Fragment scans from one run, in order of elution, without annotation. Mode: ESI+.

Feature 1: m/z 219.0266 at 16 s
177.0610 2131
162.0506 375
159.0505 2215
90.9766 2673
82.9450 9999
80.9480 335
62.9820 507

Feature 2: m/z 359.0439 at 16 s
359.0439 9999
301.0381 1278
287.0588 1755
269.0482 5561
257.0483 944
255.0327 910
204.0244 1289
199.9906 1809
132.0032 922
62.9821 955

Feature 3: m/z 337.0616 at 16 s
337.0617 9999
279.0562 1765
247.0668 773
217.0561 691
204.0244 3039
203.0766 1460
175.0454 922
146.0187 663
138.0525 753
132.0032 1866

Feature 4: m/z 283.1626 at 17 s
283.1626 1154
166.0838 9999
150.0775 414
140.0681 5097
96.9218 379

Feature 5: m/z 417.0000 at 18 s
382.0291 561
381.0257 9999
359.0444 1118
337.0358 632
323.0198 777
269.0479 538
255.0325 1025
199.9905 3337
80.9480 576
62.9821 487

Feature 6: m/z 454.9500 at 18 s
454.9473 985
418.9815 3039
397.9926 831
396.9910 9999
381.0222 530
164.9298 310
162.0505 754
96.9215 1351
80.9480 4663

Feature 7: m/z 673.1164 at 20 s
381.0257 3391
338.0647 611
337.0616 9999
316.0835 501
315.0794 7128
279.0555 384
247.0674 444
204.0246 970
199.9908 846
132.0030 396

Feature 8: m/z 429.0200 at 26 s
331.0445 9999
305.0647 1725
287.0549 5170
269.0437 1599
261.0761 496
243.0655 2873
225.0544 2888
199.0747 551
164.0226 465
56.9652 341

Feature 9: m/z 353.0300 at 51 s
353.0283 9999
309.0365 1493
265.0481 854
165.9785 1195
154.0166 654
96.9572 1479

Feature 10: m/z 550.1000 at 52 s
413.2261 463
346.0093 552
327.3670 526
205.0980 1814
195.9357 545
188.0708 9999
146.0600 2325
63.9981 469

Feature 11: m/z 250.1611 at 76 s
250.1622 9999
232.9279 4910
139.0779 1151
138.0086 1457
94.9503 1086
93.9661 1123
84.9598 1503
77.9553 1154

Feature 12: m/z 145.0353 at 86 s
122.0192 9999
118.0650 1525
102.9702 641
97.0077 1119
84.9598 2434

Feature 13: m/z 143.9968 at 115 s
122.0192 4367
120.9808 1122
120.0235 3239
102.9702 2583
97.0076 1346
84.9598 9999

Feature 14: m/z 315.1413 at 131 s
315.1399 9999
270.1579 460
102.0911 1590

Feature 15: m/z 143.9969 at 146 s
122.0193 5751
120.9808 1199
120.0236 4016
102.9703 2676
97.0076 1800
84.9598 9999
79.0181 397

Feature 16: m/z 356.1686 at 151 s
356.1700 9999
348.4047 370
150.0778 311
70.9301 314
67.9264 301

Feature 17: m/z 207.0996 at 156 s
207.0995 9843
149.0601 771
143.9968 2556
125.9867 669
117.8819 426
102.9703 1857
84.9598 9999
54.9370 405

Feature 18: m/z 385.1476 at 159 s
385.1472 9999
220.1337 1618
196.7684 436
180.0083 463
177.2180 399

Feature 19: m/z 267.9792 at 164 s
267.9792 1556
225.9685 9999
169.0527 318
145.0532 450
143.0727 2639
117.0572 2453

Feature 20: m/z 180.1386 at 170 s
180.1382 9999
166.0778 2344
165.0703 1243
139.9878 371
134.0124 1982
123.0677 799
116.9720 1809
116.0020 2202
97.9914 2375
56.9653 5781

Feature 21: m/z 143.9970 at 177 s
122.0192 5878
120.9810 1199
120.0236 4235
102.9703 2474
97.0077 1813
88.0231 886
84.9598 9999
79.0182 1108
60.9582 311
56.9653 324

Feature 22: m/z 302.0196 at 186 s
283.1077 2697
256.1196 735
256.0965 9999
255.1124 2104
242.1001 963
241.0966 4538
228.1019 716
112.0997 3996
81.0334 491
69.0339 521

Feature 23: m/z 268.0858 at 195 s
263.0805 3982
245.0692 9999
227.0589 6157
117.8124 652
76.2414 654
68.6873 644
65.4617 568
56.6024 457
55.7874 604

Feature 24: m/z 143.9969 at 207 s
122.0192 7372
120.9810 1214
120.0237 4851
102.9702 2463
97.0076 2037
88.0234 763
84.9598 9999
79.0181 1014
60.9582 484

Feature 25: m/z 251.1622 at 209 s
251.1616 9999
229.0750 662
187.1443 507
168.1765 459
67.0979 493
54.0447 344

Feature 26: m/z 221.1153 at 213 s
221.1149 9999
207.2651 658
189.9057 729
174.9850 671
156.9697 1422
134.0119 1033
124.0476 589
94.9204 529
90.9768 1135
75.9120 616

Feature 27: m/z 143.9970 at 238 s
122.0192 6913
120.9810 1344
120.0236 3759
102.9702 2365
97.0076 1758
88.0230 1243
84.9598 9999
79.0181 2368
60.9582 654
56.9653 539

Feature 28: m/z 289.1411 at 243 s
289.1407 9999
242.9075 575
218.1640 591
160.0216 2282
90.9766 4001
69.9004 561
59.0728 457

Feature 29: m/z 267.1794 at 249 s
267.1787 9999
207.1471 2268
97.8752 230
91.9138 298
91.9090 230
83.0216 2044
81.0706 232

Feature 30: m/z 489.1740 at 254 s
443.1400 9999
425.1292 3322
407.1181 1407
366.0693 712
363.1845 1432
345.1737 1178
327.1638 1238
195.9593 749
190.9532 2666
172.9430 3354

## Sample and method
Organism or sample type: Homo sapiens
Instrument: Q Exactive
Material: blood plasma
Extract: methanol-water (4:1)
Sampling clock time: 5:20
Clinical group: sleep deprivation
Time: Visit2
Method: C18 positive mode Q Exactive
Dataset: ONR Primary - Human-Plasma
Repository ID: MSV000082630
